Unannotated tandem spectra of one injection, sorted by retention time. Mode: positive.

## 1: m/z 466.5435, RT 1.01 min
129.987 39
149.028 24
158.962 43
173.140 20
214.045 22
215.258 19
226.950 89
242.131 21
242.284 67
243.285 44
258.289 20
265.144 21
265.960 34
270.312 28
309.267 26
349.253 26
352.803 21
362.933 57
375.204 24
375.409 21
379.252 32
383.169 21
384.163 20
419.324 23
430.899 37
433.254 20
436.250 29
463.284 24
463.725 26
463.780 100
464.294 44
464.786 28

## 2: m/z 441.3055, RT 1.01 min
105.067 72
144.074 72
158.965 74
163.097 75
183.102 62
216.091 87
226.953 72
281.181 70
288.149 62
295.182 59
301.179 66
306.121 69
343.132 59
353.151 64
355.181 75
371.152 46
380.148 72
397.835 69
399.245 79
406.211 80
406.700 77
438.236 100
438.452 64
438.495 56
439.232 70
439.303 67
439.503 51

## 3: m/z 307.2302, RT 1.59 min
154.996 77
160.125 79
170.851 74
179.000 79
230.967 66
237.159 79
260.916 100
262.968 77
279.160 98
283.906 100
288.171 89
288.881 79
305.150 77

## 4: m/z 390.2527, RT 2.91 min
135.116 20
140.068 20
149.023 19
173.096 23
192.935 21
201.092 20
205.125 60
207.135 21
217.789 27
223.138 19
246.156 20
261.956 20
275.138 26
285.111 20
285.935 20
288.090 19
290.164 23
294.076 21
299.228 21
315.972 24
324.735 20
325.212 20
326.200 21
329.248 19
330.101 22
332.332 35
335.183 19
353.134 26
355.862 21
367.106 24
371.311 20
372.237 19
373.235 39
376.232 25
388.222 70
390.255 100

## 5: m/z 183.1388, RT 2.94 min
97.971 6
97.991 5
108.059 5
109.071 7
112.032 6
112.963 6
113.007 5
113.962 5
121.006 4
121.976 4
126.090 5
127.014 5
127.092 8
133.038 6
135.967 6
139.983 5
140.143 5
141.957 16
142.960 4
143.997 14
145.083 7
145.106 5
156.138 45
157.136 4
159.974 4
162.976 8
164.068 11
167.035 6
168.947 5
174.971 6
180.984 7
181.121 6
183.135 100

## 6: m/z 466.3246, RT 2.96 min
83.945 11
125.097 11
131.080 10
133.099 21
147.117 18
157.101 19
158.084 20
161.130 16
164.118 11
173.127 19
175.114 13
175.155 11
185.133 15
191.955 10
199.143 11
200.114 10
209.136 13
213.159 16
223.145 14
227.142 23
227.173 16
228.141 15
232.186 11
237.162 11
249.156 14
319.241 32
320.247 14
337.250 23
338.250 22
361.974 12
412.281 100
413.283 29
414.996 10
430.293 88
431.296 23
448.301 16

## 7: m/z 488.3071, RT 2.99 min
218.151 33
250.106 60
257.983 34
288.093 38
289.117 51
298.251 54
300.110 41
338.254 43
348.102 47
369.013 38
372.232 38
373.200 37
377.863 59
379.079 68
407.027 37
413.266 62
414.264 76
414.295 36
428.830 56
436.206 35
449.791 35
452.277 38
469.228 33
470.295 100
471.276 57
485.272 34
486.256 36

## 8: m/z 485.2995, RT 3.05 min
101.059 38
130.143 40
138.085 44
183.120 41
197.097 50
201.158 39
220.962 39
228.141 62
242.194 37
253.153 37
255.165 44
259.174 39
277.149 37
291.227 36
303.143 45
304.190 42
305.191 46
306.158 47
317.116 39
373.255 38
395.257 36
410.210 37
412.233 39
412.287 100
413.259 71
414.276 37
428.901 46
430.295 68
440.838 38
448.306 77
453.286 44
467.324 56
467.446 38
470.286 72
471.318 43
483.269 43

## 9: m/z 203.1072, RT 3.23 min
48.899 56
95.052 56
101.953 49
109.063 65
115.978 90
128.953 55
141.937 62
143.994 100
145.099 72
145.932 72
155.105 49
155.970 49
156.977 51
160.975 49
162.970 82
174.050 68
177.094 89
179.942 65
180.976 54
184.150 61
190.068 56
200.965 61
201.078 68

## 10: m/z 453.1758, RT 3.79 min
167.041 65
168.041 63
198.053 70
216.148 61
309.101 70
310.148 68
327.133 67
351.159 100
397.032 98
415.152 70
430.957 61
451.212 67

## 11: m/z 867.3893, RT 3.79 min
453.167 100
454.171 26
455.168 18

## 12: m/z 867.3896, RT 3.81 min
437.191 4
453.167 100
454.169 30
455.167 13

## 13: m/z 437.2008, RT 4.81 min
172.131 60
173.075 100
182.896 53
189.158 54
260.894 53
260.932 68
275.115 68
291.182 51
301.180 67
304.162 60
315.106 87
325.176 61
334.182 54
338.112 49
359.181 58
373.119 54
394.173 56
394.485 49
403.445 60

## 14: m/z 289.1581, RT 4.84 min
99.046 13
106.951 12
107.006 17
121.103 11
125.133 11
133.088 13
135.114 13
137.132 15
139.132 11
140.103 17
142.127 17
151.111 11
156.106 13
159.074 11
167.837 10
173.114 12
173.133 14
177.023 27
183.132 21
184.136 11
201.148 11
219.181 16
226.065 15
227.909 12
233.090 100
235.275 12
239.088 11
245.088 16
251.197 12
252.191 12
264.948 16
269.140 13
273.184 11
286.946 11
287.165 11
287.311 23

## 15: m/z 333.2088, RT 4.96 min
103.989 9
131.087 9
166.107 8
171.101 8
173.088 11
178.105 9
180.182 8
188.079 11
195.100 8
197.130 8
202.170 7
205.116 12
206.129 16
207.097 100
208.099 8
210.122 8
211.066 14
217.074 7
229.080 11
232.102 8
245.150 13
246.156 36
247.139 9
251.092 9
258.277 9
259.162 10
261.140 7
263.208 7
287.163 62
288.160 17
292.226 10
293.229 7
313.172 15
313.906 7
315.193 16
331.143 8

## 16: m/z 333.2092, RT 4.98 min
121.027 5
133.062 11
173.094 5
195.097 7
206.127 22
207.097 100
208.102 9
211.072 6
229.076 5
246.158 11
247.124 5
259.167 4
275.167 5
275.198 4
286.154 6
287.160 54
287.198 6
288.165 10
313.172 4
315.192 5
331.157 7

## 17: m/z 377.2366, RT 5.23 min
111.115 14
133.057 17
137.054 16
172.118 14
175.954 13
180.112 14
203.108 17
207.132 15
247.164 25
261.157 16
262.149 14
262.185 38
263.164 21
274.182 16
275.160 45
275.198 15
276.156 14
276.914 15
289.179 19
290.184 100
291.188 13
292.157 14
295.105 14
301.218 13
302.218 15
319.190 13
329.212 13
331.185 76
332.191 42
333.208 15
337.684 15
339.135 15
359.214 27
360.224 24
361.229 13
375.201 24

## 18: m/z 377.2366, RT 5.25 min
106.006 9
120.054 8
120.875 7
177.125 7
180.121 8
189.125 7
193.117 15
195.097 7
196.778 7
203.105 11
203.139 7
232.150 10
233.127 7
234.159 10
245.108 7
250.149 7
262.150 10
263.158 22
273.185 13
275.158 17
277.181 7
287.182 7
289.172 8
290.186 100
291.187 29
291.220 9
301.174 16
307.181 11
331.186 35
332.188 20
337.132 17
338.134 10
357.945 7
359.215 45
360.225 18
375.210 15

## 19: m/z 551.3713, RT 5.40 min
106.981 5
148.084 4
217.129 4
218.127 4
225.179 5
237.153 8
242.029 5
245.847 5
247.109 5
251.126 5
263.129 70
264.137 6
265.145 8
269.137 5
279.189 7
281.140 36
285.141 4
295.156 100
296.159 25
298.097 5
299.204 5
304.155 5
307.116 4
313.166 43
314.167 11
316.152 4
318.163 5
331.183 9
407.252 4
423.259 5
471.019 4
476.942 4
494.062 5
509.978 5
537.368 5

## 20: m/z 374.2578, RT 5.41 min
91.067 57
119.082 63
131.086 67
132.082 59
133.037 49
133.065 73
133.095 46
134.091 49
142.075 54
148.114 58
152.046 56
157.084 56
165.058 62
169.004 70
175.057 53
193.093 54
263.132 48
279.174 49
283.168 59
295.156 100
296.164 69
317.009 67
317.711 47
329.169 80
335.176 47
339.174 56
340.381 58
342.223 99
343.233 59

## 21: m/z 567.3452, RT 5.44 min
126.983 8
152.996 8
178.978 10
179.061 9
189.034 9
193.065 9
195.008 11
201.047 7
207.079 9
213.017 10
227.051 9
229.066 9
231.075 8
233.096 13
275.075 8
277.084 10
277.105 12
278.100 8
279.102 100
279.190 20
280.104 22
280.198 14
297.110 33
298.115 9
310.131 10
311.130 28
311.252 7
312.130 8
313.144 10
329.137 17
342.146 20
343.144 7
535.308 30
536.307 11
537.303 10
565.336 13

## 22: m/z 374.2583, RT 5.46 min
100.961 56
105.065 64
119.085 66
120.095 55
121.105 58
123.029 70
124.106 59
131.082 70
133.106 92
140.058 75
142.077 100
145.087 66
148.114 61
159.116 64
162.134 66
164.055 59
173.130 64
176.131 58
177.030 81
177.065 73
185.133 66
186.143 59
193.159 70
232.122 94
243.195 87
247.128 83
261.170 66
262.165 73
295.155 72
301.177 64
313.130 56
317.091 75
342.219 56
345.353 63
353.871 56
354.358 63

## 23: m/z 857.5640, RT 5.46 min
301.172 100
302.175 14
303.177 8
573.347 4
579.351 10
580.367 5

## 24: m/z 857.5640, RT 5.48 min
279.183 6
301.173 100
301.219 4
302.176 14
359.219 4
364.292 4
439.209 12
440.211 7
577.320 5
579.360 14
603.384 5
849.505 5

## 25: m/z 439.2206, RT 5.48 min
199.038 42
204.042 39
207.043 41
259.199 40
263.130 50
281.140 40
295.136 35
301.177 41
308.136 40
319.218 34
334.259 38
359.182 37
359.219 54
377.172 37
402.212 42
437.244 100

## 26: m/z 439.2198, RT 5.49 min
177.057 19
184.980 23
206.048 22
218.043 21
226.173 20
227.183 24
250.080 19
263.124 24
277.027 19
295.153 35
301.175 100
302.181 24
311.137 24
313.135 27
313.175 30
331.180 20
336.932 29
354.194 21
356.084 23
357.133 24
359.215 50
359.299 30
360.223 31
360.261 25
361.127 24
365.147 28
370.162 26
371.158 19
373.174 23
393.139 20
394.419 24
407.289 26
436.187 39
437.089 21
437.177 22
437.235 53

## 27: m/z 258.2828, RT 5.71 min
95.089 16
96.087 13
97.060 14
100.121 12
103.074 13
107.086 16
119.081 11
121.096 11
123.112 11
124.122 11
135.116 15
136.115 10
137.095 17
147.117 13
149.133 13
166.206 10
189.162 16
190.159 11
196.039 13
199.968 13
201.123 18
207.172 29
209.073 12
211.205 10
211.790 14
213.162 12
214.139 11
215.084 11
217.241 12
219.945 15
229.121 11
233.100 11
235.950 12
240.265 13
256.261 26
256.299 100

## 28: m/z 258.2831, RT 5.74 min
109.060 25
111.117 14
123.114 14
129.057 15
131.967 15
134.977 19
137.094 19
149.135 22
152.110 18
155.944 15
163.148 19
165.130 14
169.120 13
173.135 25
188.168 16
189.166 32
196.973 18
197.037 16
199.931 13
211.199 14
214.912 15
216.051 20
218.939 17
237.272 16
239.084 13
239.145 21
256.078 16
256.138 14
256.264 29
256.301 100

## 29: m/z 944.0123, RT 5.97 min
183.997 6
221.975 8
255.951 8
257.948 7
259.945 6
291.230 5
315.011 6
317.001 8
319.005 6
350.981 10
352.980 9
388.962 7
408.947 24
409.959 6
410.940 28
411.941 6
412.938 20
414.941 8
444.918 11
446.919 32
447.922 18
448.913 15
449.926 6
450.915 8
480.901 52
481.905 8
482.898 98
482.958 11
483.901 24
484.893 100
485.898 19
486.890 30
487.895 15
488.883 5
523.922 6
768.967 5

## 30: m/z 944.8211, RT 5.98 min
219.972 4
257.950 7
315.015 5
350.985 7
354.972 4
386.965 5
388.959 6
408.947 15
410.943 25
411.944 5
412.941 15
413.935 5
444.920 17
445.923 4
446.918 29
447.917 9
448.914 23
449.921 5
450.914 7
480.900 38
481.902 14
482.897 100
483.896 20
484.893 87
485.893 24
486.890 32
487.895 6
488.884 17

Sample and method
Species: Cyanobacteria
Acquired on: maXis
Preparation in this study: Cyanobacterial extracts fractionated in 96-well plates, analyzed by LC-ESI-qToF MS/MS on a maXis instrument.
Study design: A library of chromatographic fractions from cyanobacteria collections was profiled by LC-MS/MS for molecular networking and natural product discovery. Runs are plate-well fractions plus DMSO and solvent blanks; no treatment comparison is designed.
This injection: method: LC-ESI-qToF MS/MS, maXis
Study: Cyanobacteria
MassIVE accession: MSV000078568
